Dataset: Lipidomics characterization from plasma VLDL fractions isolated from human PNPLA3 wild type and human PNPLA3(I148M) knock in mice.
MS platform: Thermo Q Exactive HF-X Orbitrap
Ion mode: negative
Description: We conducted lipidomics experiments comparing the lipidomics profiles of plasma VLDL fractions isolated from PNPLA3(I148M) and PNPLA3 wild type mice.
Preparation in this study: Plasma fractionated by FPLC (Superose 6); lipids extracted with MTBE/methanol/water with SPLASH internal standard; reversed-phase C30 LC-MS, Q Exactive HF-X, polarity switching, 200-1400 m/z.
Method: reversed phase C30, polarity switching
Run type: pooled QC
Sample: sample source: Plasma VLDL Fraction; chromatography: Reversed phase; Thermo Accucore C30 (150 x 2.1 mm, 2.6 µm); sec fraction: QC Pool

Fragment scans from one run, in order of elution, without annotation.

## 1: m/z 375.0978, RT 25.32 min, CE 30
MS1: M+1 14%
strong (>30%): 100.9325 102.9557 115.9197 158.9746
medium (5-30%): 59.0489 77.0650 98.9965 112.9785 112.9846 113.0344 187.9617 215.1149 225.1788 301.1643 329.1588 373.2538

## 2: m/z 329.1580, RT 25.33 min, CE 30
strong (>30%): 112.9845
medium (5-30%): 68.9945

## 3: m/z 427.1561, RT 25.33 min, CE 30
strong (>30%): 80.9640 112.9845 406.9618
medium (5-30%): 68.9944
weak (<5%): 79.9561 118.0803

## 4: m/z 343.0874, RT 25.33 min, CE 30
strong (>30%): 112.9845
medium (5-30%): 68.9945 287.1841 315.1793
weak (<5%): 87.0552 113.0345 115.0501 144.0769 172.0722 187.1194 199.1194 259.1889 297.1678

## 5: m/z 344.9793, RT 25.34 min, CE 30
strong (>30%): 112.9844 280.9831
medium (5-30%): 52.9475 67.0291 68.9945 77.9229 83.0625 87.0550 113.0346 115.9198 158.9385 177.8912 224.9374 249.9484 320.7766

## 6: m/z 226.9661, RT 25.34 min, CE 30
strong (>30%): 87.0552 112.9845 130.9826 158.9779
medium (5-30%): 68.9945 100.9325 114.9876 115.0502 115.9197 159.0404 220.8628
weak (<5%): 132.9783 141.0548 173.0299 181.0224 220.8762

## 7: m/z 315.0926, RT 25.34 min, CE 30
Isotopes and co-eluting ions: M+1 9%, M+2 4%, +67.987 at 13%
strong (>30%): 112.9845
medium (5-30%): 68.9945
weak (<5%): 113.0343

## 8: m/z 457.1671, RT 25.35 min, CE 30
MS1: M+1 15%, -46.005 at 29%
strong (>30%): 112.9845
medium (5-30%): 68.9945
weak (<5%): 93.0166 330.1995

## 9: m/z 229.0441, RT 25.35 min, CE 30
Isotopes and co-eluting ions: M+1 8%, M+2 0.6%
strong (>30%): 112.9845
medium (5-30%): 68.9945
weak (<5%): 115.0501

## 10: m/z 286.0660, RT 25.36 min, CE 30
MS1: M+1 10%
strong (>30%): 112.9845
medium (5-30%): 68.9945 106.9851 217.9791
weak (<5%): 183.9128

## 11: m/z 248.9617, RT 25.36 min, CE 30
strong (>30%): 112.9845 154.9730

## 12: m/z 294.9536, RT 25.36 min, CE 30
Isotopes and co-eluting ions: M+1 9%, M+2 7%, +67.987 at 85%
strong (>30%): 158.9778
medium (5-30%): 112.9845 130.9826 159.0403 222.1901 230.9860
weak (<5%): 65.9888 68.9944 78.9176 84.9894 87.0552 100.9324 115.0502 115.9196 181.0226 226.9664

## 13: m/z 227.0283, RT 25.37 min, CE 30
strong (>30%): 87.0553 112.9845 130.9827 158.9778
medium (5-30%): 68.9945 114.9876 115.0502 115.9196 159.0403
weak (<5%): 100.9324 132.9784 181.0224

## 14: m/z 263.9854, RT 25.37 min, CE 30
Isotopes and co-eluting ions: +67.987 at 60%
strong (>30%): 128.0091
weak (<5%): 61.9870 169.9974 195.9973

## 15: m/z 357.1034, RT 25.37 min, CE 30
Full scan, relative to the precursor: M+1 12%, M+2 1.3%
strong (>30%): 112.9845
medium (5-30%): 68.9945

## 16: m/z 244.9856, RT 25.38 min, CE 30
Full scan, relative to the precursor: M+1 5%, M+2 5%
strong (>30%): 180.9888
medium (5-30%): 221.9315
weak (<5%): 87.0552 112.9846 113.0345 131.0453

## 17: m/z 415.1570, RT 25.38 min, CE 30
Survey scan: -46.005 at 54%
strong (>30%): 112.9844
medium (5-30%): 68.9944 222.2172 222.2306 301.1635
weak (<5%): 63.0067 86.0031 128.0090 167.7948 229.8495 256.8008 280.0305

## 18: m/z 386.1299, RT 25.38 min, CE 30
strong (>30%): 112.9845
medium (5-30%): 68.9945 113.9879
weak (<5%): 52.9446 55.0166 61.9869 77.0351 87.0551 90.0505 113.0347 162.0764 174.2032 232.9087 244.9053 246.7903 323.7177

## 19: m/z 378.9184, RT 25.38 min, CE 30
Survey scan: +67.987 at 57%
strong (>30%): 174.9555
medium (5-30%): 158.9784
weak (<5%): 72.0906 77.0745 106.8792 115.9382 242.9433 304.8593

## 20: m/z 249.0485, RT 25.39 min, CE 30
strong (>30%): 112.9845 154.9729 249.0456

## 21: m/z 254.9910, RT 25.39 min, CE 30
strong (>30%): 78.9578 186.9290 254.9911
medium (5-30%): 96.9685 192.9905
weak (<5%): 102.9558 112.9845 120.9684 138.9792 139.0025 164.9951 178.9743 224.2277 236.9804 246.2847

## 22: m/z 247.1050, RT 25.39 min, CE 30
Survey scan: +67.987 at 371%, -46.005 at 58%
strong (>30%): 113.0345 201.0990 223.9611
medium (5-30%): 87.0552 132.9782 178.9483
weak (<5%): 52.9413 69.0944 76.9011 77.9026 80.0089 91.0791 93.0166 98.9051 114.0430 150.9534 176.0912 224.0253

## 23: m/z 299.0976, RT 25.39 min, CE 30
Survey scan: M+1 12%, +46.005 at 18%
strong (>30%): 112.9845
medium (5-30%): 68.9945 224.1743 253.1421
weak (<5%): 87.0551 113.0346 203.1082 220.9878 253.1284

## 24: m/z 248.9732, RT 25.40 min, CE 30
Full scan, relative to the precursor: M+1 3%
strong (>30%): 248.9733
weak (<5%): 112.9845 154.9728

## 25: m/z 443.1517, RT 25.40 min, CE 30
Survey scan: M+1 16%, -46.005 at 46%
strong (>30%): 68.9945 112.9845
medium (5-30%): 102.9555 106.1011
weak (<5%): 102.1123 260.9183

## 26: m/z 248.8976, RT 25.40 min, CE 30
strong (>30%): 112.9845 154.9729 248.8989

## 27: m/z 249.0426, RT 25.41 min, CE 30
strong (>30%): 112.9845 154.9727

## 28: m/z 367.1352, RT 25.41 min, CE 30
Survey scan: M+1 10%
strong (>30%): 112.9845
medium (5-30%): 68.9945
weak (<5%): 95.9530 113.0344 162.1591 164.8615 178.2273 181.8690 248.2178

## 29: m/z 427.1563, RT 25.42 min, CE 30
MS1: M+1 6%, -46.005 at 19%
strong (>30%): 112.9845
medium (5-30%): 68.9945 80.9638 221.8077 221.8219 406.9632
weak (<5%): 120.0648 337.9765 343.9549

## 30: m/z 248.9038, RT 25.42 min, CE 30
strong (>30%): 112.9845 154.9729

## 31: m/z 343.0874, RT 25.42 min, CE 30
strong (>30%): 112.9845
medium (5-30%): 68.9945 215.1145 287.1841 315.1797
weak (<5%): 63.0580 83.9970 87.0552 106.1355 113.0346 115.0501 144.0768 172.0726 187.1196 199.1197 234.1987 259.1892 297.1682

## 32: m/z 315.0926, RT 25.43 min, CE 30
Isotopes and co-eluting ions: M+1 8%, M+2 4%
strong (>30%): 112.9845
medium (5-30%): 68.9945

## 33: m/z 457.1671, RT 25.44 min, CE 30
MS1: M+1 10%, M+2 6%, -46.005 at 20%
strong (>30%): 112.9845
medium (5-30%): 68.9945
weak (<5%): 54.0139 88.0393 102.1057 241.7464 278.0192

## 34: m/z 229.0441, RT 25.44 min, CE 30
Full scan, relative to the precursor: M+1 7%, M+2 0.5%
strong (>30%): 112.9845
medium (5-30%): 68.9945

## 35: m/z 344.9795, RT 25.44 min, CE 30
strong (>30%): 112.9844 280.9830
medium (5-30%): 68.9945 78.9371 80.0892 225.1512 225.1817 230.0672 236.9179 240.1887 276.9728 288.2336 296.1121

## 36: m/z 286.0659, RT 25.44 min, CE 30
strong (>30%): 112.9845
medium (5-30%): 68.9945 183.9128
weak (<5%): 106.9851 224.8707 241.9990

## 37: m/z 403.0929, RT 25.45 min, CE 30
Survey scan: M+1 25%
strong (>30%): 100.9323 115.9196 158.9747
medium (5-30%): 81.1043 92.9563 102.1195 112.9844 119.9865 146.1438 150.9075 216.1443 223.7500 226.9846 261.9118 296.2892

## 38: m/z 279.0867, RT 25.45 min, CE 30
strong (>30%): 61.9873 128.0093 215.1148 243.1097
medium (5-30%): 108.9474 112.9842 113.1513 121.8500 153.9130 169.8280 202.1161

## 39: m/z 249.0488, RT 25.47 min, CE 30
strong (>30%): 112.9844 154.9729 249.0461

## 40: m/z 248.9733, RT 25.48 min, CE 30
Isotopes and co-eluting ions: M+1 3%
strong (>30%): 248.9733
weak (<5%): 112.9843 154.9729

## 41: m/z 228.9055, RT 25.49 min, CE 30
strong (>30%): 112.9845
medium (5-30%): 68.9945
weak (<5%): 196.9154 228.9055

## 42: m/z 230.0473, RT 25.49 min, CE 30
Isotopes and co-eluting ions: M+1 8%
strong (>30%): 68.9944 112.9845 113.9878
medium (5-30%): 69.9978 99.9245 185.9255
weak (<5%): 87.0551 118.0035 125.8724 173.9253 197.9158 224.8427

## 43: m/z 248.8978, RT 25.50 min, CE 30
strong (>30%): 112.9844 154.9729 248.9013

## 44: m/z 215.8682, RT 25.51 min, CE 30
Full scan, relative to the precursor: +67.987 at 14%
strong (>30%): 125.8721 157.8623
medium (5-30%): 59.0352 87.0551 113.0348 159.1243 179.0854 187.1194 188.1229
weak (<5%): 144.0767 180.1786

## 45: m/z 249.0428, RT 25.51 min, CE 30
strong (>30%): 112.9845 154.9728

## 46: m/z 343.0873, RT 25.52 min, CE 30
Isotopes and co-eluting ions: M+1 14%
strong (>30%): 112.9844
medium (5-30%): 68.9945
weak (<5%): 66.0478 66.0529 74.8755 76.9781 119.9900 191.0778 225.1685

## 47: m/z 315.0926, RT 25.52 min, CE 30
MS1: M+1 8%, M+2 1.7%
strong (>30%): 112.9845
medium (5-30%): 68.9945 248.9734
weak (<5%): 116.9335 225.2699

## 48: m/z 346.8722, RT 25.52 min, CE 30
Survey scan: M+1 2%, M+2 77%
strong (>30%): 248.9733
medium (5-30%): 346.8719

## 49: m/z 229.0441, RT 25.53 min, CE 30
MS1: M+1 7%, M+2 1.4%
strong (>30%): 112.9845
medium (5-30%): 68.9945
weak (<5%): 182.9881

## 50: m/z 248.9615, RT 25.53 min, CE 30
strong (>30%): 112.9846 154.9730

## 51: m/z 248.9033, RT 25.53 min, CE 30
strong (>30%): 248.9734
weak (<5%): 248.9437 248.9496 249.0045 249.0460

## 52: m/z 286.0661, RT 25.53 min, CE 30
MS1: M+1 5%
strong (>30%): 112.9845
medium (5-30%): 68.9945 127.8692 183.9129 240.8552
weak (<5%): 159.8595 224.8635 224.8758 239.9030 245.9691

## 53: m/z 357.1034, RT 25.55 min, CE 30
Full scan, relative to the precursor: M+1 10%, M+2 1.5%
strong (>30%): 112.9845
medium (5-30%): 68.9945
weak (<5%): 114.9352 248.9732

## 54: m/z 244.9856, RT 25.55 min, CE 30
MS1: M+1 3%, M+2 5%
strong (>30%): 180.9888
medium (5-30%): 112.9845
weak (<5%): 68.9945

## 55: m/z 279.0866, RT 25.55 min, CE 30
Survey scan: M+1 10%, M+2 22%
strong (>30%): 69.0432 71.9299 91.0892 91.9513 103.0533 128.0093 137.9427 215.1144 223.7407 225.1646 243.1099
medium (5-30%): 88.0323

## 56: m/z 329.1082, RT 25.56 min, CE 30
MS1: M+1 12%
strong (>30%): 112.9845
medium (5-30%): 68.9945
weak (<5%): 60.9264 69.0985 102.1160 115.9490 143.9334 144.0644 222.9008 222.9157 225.1579 225.1686 244.8879

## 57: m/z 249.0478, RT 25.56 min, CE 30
strong (>30%): 112.9845 154.9728

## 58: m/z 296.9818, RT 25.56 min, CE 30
strong (>30%): 112.9845
medium (5-30%): 68.9945
weak (<5%): 55.9583 55.9781 68.9963 131.1569 138.0442 183.0641 206.1274 223.9731 239.8735

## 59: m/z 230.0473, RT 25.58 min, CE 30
strong (>30%): 68.9945 112.9845 113.9878
medium (5-30%): 69.9979 99.9247 185.9253
weak (<5%): 113.9254 125.8721 173.9250 173.9466 181.8968 185.9474 197.9158 224.8331

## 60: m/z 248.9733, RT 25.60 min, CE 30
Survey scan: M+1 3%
strong (>30%): 248.9734
weak (<5%): 112.9845 154.9728
